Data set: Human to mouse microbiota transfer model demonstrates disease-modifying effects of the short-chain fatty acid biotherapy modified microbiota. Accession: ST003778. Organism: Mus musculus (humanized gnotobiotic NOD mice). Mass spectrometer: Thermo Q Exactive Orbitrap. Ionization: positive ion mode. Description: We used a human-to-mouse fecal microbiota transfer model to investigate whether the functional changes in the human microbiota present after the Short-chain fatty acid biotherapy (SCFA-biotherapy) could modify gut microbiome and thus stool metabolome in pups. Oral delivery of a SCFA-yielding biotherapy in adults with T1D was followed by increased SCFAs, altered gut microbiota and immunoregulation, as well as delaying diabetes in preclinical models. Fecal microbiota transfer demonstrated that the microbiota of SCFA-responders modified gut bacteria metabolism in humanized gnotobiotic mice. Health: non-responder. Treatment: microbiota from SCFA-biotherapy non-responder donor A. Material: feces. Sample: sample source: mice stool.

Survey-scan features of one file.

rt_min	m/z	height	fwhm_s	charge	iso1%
9.12	221.1032	1.0e6	41	-	-
9.14	296.1618	3.3e6	13	-	-
9.14	293.1861	2.3e6	20	-	-
9.14	368.1341	1.2e6	46	-	-
9.14	408.1766	1.2e6	14	-	-
9.14	427.1715	1.2e6	8	-	-
9.14	341.1341	1.0e6	10	-	-
9.15	247.1288	2.1e6	22	-	-
9.15	168.1024	1.9e6	13	-	-
9.15	617.1911	1.6e6	77	-	-
9.15	354.2023	1.6e6	20	-	-
9.15	278.1136	1.1e6	21	-	-
9.15	228.1793	1.1e6	83	-	-
9.17	320.1975	2.2e6	27	-	-
9.17	386.1443	1.1e6	49	-	-
9.17	376.2237	9.4e5	15	-	-
9.17	306.1341	8.8e5	5	-	-
9.18	209.1030	4.3e6	29	-	-
9.18	274.1290	4.1e6	50	-	-
9.18	166.0503	1.3e6	43	-	-
9.18	556.1663	1.2e6	13	-	-
9.18	188.1287	1.0e6	55	-	-
9.18	370.1496	1.0e6	8	-	-
9.18	421.1612	1.0e6	59	-	-
9.20	189.1239	3.7e6	26	-	-
9.20	286.1073	1.9e6	19	-	-
9.20	173.0814	1.8e6	19	-	-
9.20	320.1130	1.0e6	25	-	-
9.20	337.1952	9.5e5	13	-	-
9.20	185.0814	8.9e5	30	-	-
9.21	296.1126	4.5e6	29	-	-
9.21	338.1227	1.6e6	14	-	-
9.21	142.0502	8.8e5	18	-	-
9.23	197.0927	4.2e6	40	-	-
9.23	269.1123	4.1e6	26	-	-
9.23	213.0875	2.2e6	20	-	-
9.23	159.0768	2.1e6	18	-	-
9.23	151.1161	2.1e6	13	-	-
9.23	306.1551	1.8e6	64	-	-
9.23	280.2025	1.7e6	16	-	-
9.23	233.0597	1.3e6	11	-	-
9.23	388.2591	1.2e6	22	-	-
9.23	371.1816	1.0e6	25	-	-
9.23	329.1837	9.3e5	50	-	-
9.23	222.0981	8.7e5	25	-	-
9.24	338.1713	4.0e6	14	-	-
9.24	308.1355	2.8e6	22	-	-
9.24	216.0696	2.6e6	15	-	-
9.24	349.1401	2.0e6	35	-	-
9.24	220.0832	1.9e6	14	-	-
9.24	232.0878	1.2e6	21	-	-
9.26	218.1391	1.7e6	16	-	-
9.26	220.1084	1.2e6	46	-	-
9.26	263.1324	9.8e5	13	-	-
9.27	99.0442	3.2e6	18	-	-
9.27	257.1500	1.8e6	38	-	-
9.27	251.1394	1.2e6	14	-	-
9.27	468.2530	1.2e6	33	-	-
9.27	366.2140	1.0e6	19	-	-
9.27	137.0598	9.3e5	12	-	-
9.27	340.1875	9.3e5	10	-	-
9.27	210.1235	9.2e5	30	-	-
9.27	222.1341	9.0e5	12	-	-
9.29	326.1223	4.4e6	48	-	-
9.29	154.0866	4.3e6	15	-	-
9.29	406.2093	3.7e6	20	-	-
9.29	336.1919	3.6e6	23	-	-
9.29	236.0782	3.4e6	18	-	-
9.29	253.1299	9.8e5	30	-	-
9.29	193.0976	9.2e5	8	-	-
9.30	284.1250	4.3e6	47	-	-
9.30	218.0929	1.4e6	20	-	-
9.30	359.1817	1.2e6	115	-	-
9.30	234.0436	1.1e6	71	-	-
9.30	324.1927	9.3e5	14	-	-
9.32	237.0857	4.2e6	33	-	-
9.32	409.1729	3.2e6	14	-	-
9.32	276.1596	2.0e6	15	-	-
9.32	126.0222	1.9e6	15	-	-
9.32	364.1871	1.4e6	27	-	-
9.32	334.1292	1.2e6	27	-	-
9.32	212.1286	9.9e5	15	-	-
9.33	152.0709	3.9e6	29	-	-
9.33	110.0602	2.5e6	21	-	-
9.33	320.1606	2.3e6	27	-	-
9.33	332.1338	1.5e6	132	-	-
9.33	262.0806	1.2e6	21	-	-
9.33	324.1074	1.1e6	36	-	-
9.33	148.0971	1.0e6	26	-	-
9.33	250.0715	9.5e5	22	-	-
9.33	232.0613	9.4e5	14	-	-
9.33	142.0623	9.0e5	13	-	-
9.33	322.1435	9.0e5	14	-	-
9.33	209.1184	8.7e5	15	-	-
9.33	395.1824	8.7e5	10	-	-
9.35	162.0765	1.9e6	35	-	-
9.35	303.1348	1.6e6	26	-	-
9.35	263.1027	1.3e6	51	-	-
9.35	291.1077	1.0e6	26	-	-
9.36	172.1085	4.0e6	15	-	-
9.36	360.1651	3.4e6	95	-	-
9.36	168.0329	2.2e6	15	-	-
9.36	198.1129	1.9e6	28	-	-
9.36	399.1865	1.3e6	18	-	-
9.36	130.0866	9.6e5	12	-	-
9.38	187.1083	2.5e6	45	-	-
9.38	334.0928	2.2e6	16	-	-
9.38	282.1199	2.1e6	32	-	-
9.38	275.0756	2.0e6	15	-	-
9.38	324.1663	2.0e6	14	-	-
9.38	179.0819	1.0e6	24	-	-
9.39	254.1140	2.8e6	21	-	-
9.39	215.0669	1.7e6	16	-	-
9.39	188.0382	1.5e6	13	-	-
9.39	371.1452	1.4e6	96	-	-
9.39	350.2076	1.2e6	66	-	-
9.41	158.0926	8.9e5	12	-	-
9.42	262.1656	2.6e6	11	-	-
9.42	318.1817	2.1e6	30	-	-
9.42	186.1131	1.7e6	19	-	-
9.42	267.1219	1.4e6	15	-	-
9.42	364.1385	1.2e6	18	-	-
9.44	113.0347	2.1e6	13	-	-
9.44	328.1523	1.4e6	6	-	-
9.44	100.0758	1.2e6	18	-	-
9.44	277.0856	1.1e6	15	-	-
9.45	245.1500	3.1e6	16	-	-
9.45	303.1555	2.8e6	88	-	-
9.45	174.0225	2.0e6	18	-	-
9.45	294.1559	1.7e6	63	-	-
9.45	367.1872	1.4e6	16	-	-
9.45	356.1478	9.6e5	15	-	-
9.47	225.1239	4.3e6	16	-	-
9.47	321.1572	3.8e6	16	-	-
9.47	224.1035	2.9e6	19	-	-
9.47	216.1237	2.7e6	74	-	-
9.47	295.1047	2.5e6	20	-	-
9.47	428.2050	1.6e6	15	-	-
9.47	209.0538	1.2e6	16	-	-
9.47	328.1382	1.2e6	6	-	-
9.47	323.1970	1.1e6	32	-	-
9.48	394.1617	1.2e6	46	-	-
9.48	207.0869	1.2e6	17	-	-
9.48	383.1457	1.1e6	61	-	-
9.48	377.1700	9.6e5	17	-	-
9.48	365.1554	9.0e5	6	-	-
9.50	396.1929	4.3e6	19	1	35
9.50	314.1220	3.9e6	50	-	-
9.50	264.1104	2.9e6	29	-	-
9.50	288.1237	1.5e6	24	-	-
9.50	326.1567	1.4e6	34	-	-
9.50	394.1981	1.1e6	53	-	-
9.51	215.1393	3.2e6	25	-	-
9.51	376.1604	2.6e6	18	-	-
9.51	229.1550	2.2e6	18	-	-
9.51	224.1135	1.7e6	16	-	-
9.51	233.1135	1.4e6	91	-	-
9.51	196.0835	1.4e6	12	-	-
9.51	374.2077	1.3e6	29	-	-
9.51	427.1715	1.3e6	17	-	-
9.51	454.2358	1.2e6	31	-	-
9.51	241.1551	9.1e5	25	-	-
9.53	112.0395	4.5e6	11	-	-
9.53	214.1192	2.8e6	44	-	-
9.53	244.0816	2.2e6	57	-	-
9.53	247.0815	1.1e6	27	-	-
9.53	167.0822	9.9e5	24	-	-
9.55	387.1754	2.7e6	62	-	-
9.55	381.1778	1.5e6	19	-	-
9.55	206.1393	1.3e6	37	-	-
9.56	362.1442	1.2e6	49	-	-
9.56	198.0438	9.9e5	15	-	-
9.56	201.1240	9.1e5	44	-	-
9.58	213.1238	4.6e6	20	-	-
9.58	348.1450	1.9e6	15	-	-
9.58	397.1599	1.2e6	5	-	-
9.58	407.1851	9.9e5	15	-	-
9.59	310.1499	1.9e6	32	-	-
9.59	829.1830	1.5e6	20	-	-
9.59	368.1923	1.1e6	16	-	-
9.61	309.1446	3.9e6	20	-	-
9.61	250.0938	1.7e6	27	-	-
9.61	355.1868	1.6e6	45	-	-
9.61	352.1392	1.1e6	22	-	-
9.61	338.1392	1.1e6	32	-	-
9.61	364.1603	9.5e5	20	-	-
9.61	280.1044	9.3e5	18	-	-
9.61	368.1340	8.9e5	12	-	-
9.62	481.3026	1.9e6	18	1	38
9.62	376.1867	1.6e6	20	-	-
9.62	331.1174	1.0e6	7	-	-
9.62	298.0907	9.9e5	17	-	-
9.62	292.1661	9.1e5	18	-	-
9.64	212.1040	1.7e6	25	-	-
9.64	272.1262	1.2e6	29	-	-
9.64	683.2386	1.1e6	16	-	-
9.64	313.1073	1.1e6	13	-	-
9.65	238.0827	4.5e6	21	-	-
9.65	158.1180	3.9e6	22	-	-
9.65	436.1833	2.9e6	15	-	-
9.65	586.1776	1.8e6	35	-	-
9.65	264.0735	1.6e6	22	-	-
9.65	170.0929	1.1e6	18	-	-
9.65	295.2014	9.2e5	12	-	-
9.67	238.0711	2.3e6	18	-	-
9.67	235.1083	1.4e6	33	-	-
9.67	266.1139	1.3e6	25	-	-
9.67	192.1237	8.8e5	22	-	-
9.68	239.1141	3.2e6	19	-	-
9.68	100.0394	1.1e6	14	-	-
9.68	392.1830	1.1e6	34	-	-
9.70	257.0857	2.8e6	21	-	-
9.70	250.1292	1.8e6	65	-	-
9.70	370.1623	1.3e6	16	-	-
9.70	181.0976	1.1e6	11	-	-
9.71	264.1449	1.5e6	43	-	-
9.71	235.0716	9.9e5	20	-	-
9.71	336.1289	8.8e5	8	-	-
9.73	203.1032	2.6e6	16	-	-
9.73	344.1831	1.9e6	21	-	-
9.73	330.2139	1.7e6	10	-	-
9.73	362.1803	1.5e6	33	-	-
9.73	278.0644	1.5e6	15	-	-
9.73	328.1386	1.1e6	19	-	-
9.73	202.0717	1.0e6	66	-	-
9.73	225.0979	1.0e6	31	-	-
9.73	241.0820	9.4e5	22	-	-
9.74	177.0664	3.1e6	16	-	-
9.74	254.1243	2.1e6	35	-	-
9.74	217.0714	1.3e6	37	-	-
9.74	243.0975	1.0e6	25	-	-
9.76	328.1600	2.0e6	17	-	-
9.76	231.1343	1.8e6	52	-	-
9.76	293.1233	1.6e6	17	-	-
9.76	212.1399	1.5e6	16	-	-
9.76	149.0812	1.3e6	12	-	-
9.76	379.2960	1.2e6	130	-	-
9.76	248.1496	1.0e6	37	-	-
9.77	210.1131	3.5e6	26	-	-
9.77	171.1132	2.9e6	72	-	-
9.77	299.1607	2.7e6	23	-	-
9.77	138.0552	1.4e6	76	-	-
9.77	137.0271	1.1e6	36	-	-
9.77	243.1232	9.7e5	11	-	-
9.77	227.0667	9.1e5	11	-	-
9.79	306.1817	1.9e6	21	-	-
9.79	134.0814	1.2e6	19	-	-
9.80	154.0978	2.2e6	16	-	-
9.80	114.0552	1.8e6	34	-	-
9.80	377.1351	1.5e6	18	-	-
9.80	358.1124	1.1e6	23	-	-
9.80	394.1974	9.0e5	9	-	-
9.82	191.1030	2.1e6	37	-	-
9.82	525.2679	1.8e6	21	-	-
9.82	326.0381	1.4e6	20	-	-
9.82	245.0773	1.4e6	15	-	-
9.82	168.0772	1.3e6	16	-	-
9.82	196.1084	1.3e6	15	-	-
9.83	314.1728	1.9e6	14	-	-
9.83	232.1298	1.9e6	29	-	-
9.83	799.1718	1.4e6	18	-	-
9.83	166.1073	1.1e6	14	-	-
9.85	253.0934	4.5e6	16	-	-
9.85	237.1603	3.7e6	28	-	-
9.85	183.0770	1.9e6	36	-	-
9.85	209.0927	1.9e6	21	-	-
9.85	316.1010	1.7e6	32	-	-
9.85	358.1975	1.3e6	20	-	-
9.85	331.1502	1.3e6	53	-	-
9.85	291.1342	1.2e6	33	-	-
9.85	361.1757	1.2e6	6	-	-
9.85	261.1087	9.1e5	5	-	-
9.85	183.0853	8.8e5	34	-	-
9.86	154.0867	3.3e6	15	-	-
9.86	461.2404	1.8e6	15	-	-
9.86	171.0656	1.5e6	29	-	-
9.86	300.1068	1.4e6	68	-	-
9.86	360.1918	1.0e6	19	-	-
9.86	175.1094	1.0e6	23	-	-
9.86	336.1924	1.0e6	19	-	-
9.86	348.1925	9.9e5	49	-	-
9.86	275.1119	9.4e5	20	-	-
9.88	276.1084	3.3e6	64	-	-
9.88	164.0745	2.3e6	15	-	-
9.88	269.1500	9.9e5	15	-	-
9.88	414.1393	9.6e5	45	-	-
9.89	277.1178	2.5e6	25	-	-
9.89	388.1871	1.2e6	15	-	-
9.89	167.0377	1.1e6	31	-	-
9.89	149.0601	1.0e6	15	-	-
9.91	311.1604	4.2e6	30	-	-
9.91	161.0925	2.1e6	15	-	-
9.91	305.1704	1.6e6	35	-	-
9.91	332.1713	1.5e6	20	-	-
9.91	113.0347	1.5e6	15	-	-
9.91	303.1052	1.4e6	25	-	-
9.91	291.1195	1.4e6	15	-	-
9.91	103.0543	1.2e6	11	-	-
9.91	410.1586	1.1e6	11	-	-
9.91	333.1159	1.1e6	25	-	-
9.91	131.0494	9.7e5	12	-	-
9.91	187.0912	9.6e5	15	-	-
9.91	118.0653	9.3e5	14	-	-
9.92	358.1625	4.2e6	55	-	-
9.92	338.2079	1.9e6	28	-	-
9.92	400.1598	1.3e6	76	-	-
9.92	265.1301	1.2e6	24	-	-
9.92	325.1761	9.1e5	9	-	-
9.94	167.0822	3.3e6	13	-	-
9.94	243.1071	1.6e6	37	-	-
9.95	201.0959	1.3e6	28	-	-
9.95	439.1733	9.4e5	13	-	-
9.97	309.1811	4.3e6	18	-	-
9.97	270.1094	3.7e6	18	-	-
9.97	294.1198	3.2e6	48	-	-
9.97	208.0832	2.1e6	26	-	-
9.97	126.0664	1.7e6	12	-	-
9.97	542.3430	1.3e6	43	-	-
9.97	378.1185	1.3e6	25	-	-
9.97	315.1050	1.2e6	75	-	-
9.97	338.1230	1.1e6	23	-	-
9.97	229.1439	1.0e6	10	-	-
9.98	426.2242	3.8e6	23	1	36
9.98	439.2560	1.3e6	20	-	-
9.98	397.1614	1.3e6	36	-	-
9.98	201.0764	1.1e6	36	-	-
10.00	207.0797	1.0e6	8	-	-
10.02	206.0665	4.5e6	14	-	-
10.02	190.0981	3.7e6	15	-	-
10.02	193.0978	2.3e6	15	-	-
10.02	239.1395	2.2e6	23	-	-
10.02	172.1086	1.3e6	23	-	-
10.02	295.1850	9.2e5	12	-	-
10.03	451.2559	2.0e6	14	-	-
10.03	127.0391	1.9e6	16	-	-
10.03	345.1653	1.9e6	17	-	-
10.03	252.9760	1.5e6	12	-	-
10.03	175.1235	1.2e6	12	-	-
10.03	296.0749	9.5e5	59	-	-
10.05	198.1243	4.2e6	15	-	-
10.05	415.1835	1.7e6	26	-	-
10.05	478.2302	1.5e6	20	-	-
10.05	356.0749	1.2e6	16	-	-
10.05	241.0695	1.2e6	20	-	-
10.05	129.0549	9.9e5	21	-	-
10.06	269.1380	1.6e6	12	-	-
10.08	354.1667	1.7e6	24	-	-
10.08	268.0810	1.6e6	58	-	-
10.08	369.1656	1.6e6	52	-	-
10.08	230.9939	1.5e6	13	-	-
10.08	266.1248	1.4e6	16	-	-
10.08	257.1503	1.3e6	29	-	-
10.08	222.1132	1.2e6	31	-	-
10.08	404.1536	1.1e6	48	-	-
10.08	173.0813	9.8e5	25	-	-
10.09	260.1495	3.5e6	35	-	-
10.09	274.0925	3.3e6	45	-	-
10.09	282.0959	3.0e6	20	-	-
10.09	199.1083	2.8e6	14	1	21
10.09	264.1233	1.4e6	17	-	-
10.09	410.1662	1.1e6	33	-	-
10.09	340.1874	9.0e5	5	-	-
10.11	238.0939	3.9e6	23	-	-
10.11	321.1446	1.2e6	63	-	-
10.11	189.0749	1.1e6	18	-	-
10.11	450.1613	1.1e6	19	-	-
10.11	310.1141	9.5e5	52	-	-
10.12	184.0974	4.7e6	19	-	-
10.12	169.0692	1.2e6	14	-	-
10.12	335.1450	9.9e5	25	-	-
10.12	202.0718	9.6e5	8	-	-
10.12	305.1501	9.0e5	37	-	-
10.14	200.1287	1.7e6	17	-	-
10.14	354.2035	1.1e6	33	-	-
10.14	234.0879	8.7e5	26	-	-
10.15	195.0882	3.5e6	16	-	-
10.15	186.1130	2.1e6	16	-	-
10.15	142.0502	1.3e6	25	-	-
10.17	313.1387	2.3e6	48	-	-
10.17	159.0282	2.1e6	15	-	-
10.17	279.1709	2.0e6	43	-	-
10.17	341.1340	1.7e6	26	-	-
10.18	114.0664	3.2e6	16	-	-
10.18	337.1390	2.8e6	56	-	-
10.18	243.0870	2.3e6	69	-	-
10.18	251.1395	1.5e6	25	-	-
10.18	233.0661	1.1e6	16	-	-
10.20	231.1173	2.1e6	29	-	-
10.20	271.0807	1.1e6	37	-	-
10.20	350.1828	9.4e5	21	-	-
10.20	215.0928	9.3e5	43	-	-
10.20	423.1857	9.2e5	7	-	-
10.21	281.1117	4.2e6	24	-	-
10.21	370.1763	1.1e6	15	-	-
10.21	395.2163	1.1e6	8	-	-
10.21	340.1538	9.2e5	23	-	-
10.23	286.1418	3.0e6	38	-	-
10.23	229.1017	1.6e6	16	-	-
10.23	442.2294	1.2e6	5	-	-
10.23	352.1525	1.0e6	27	-	-
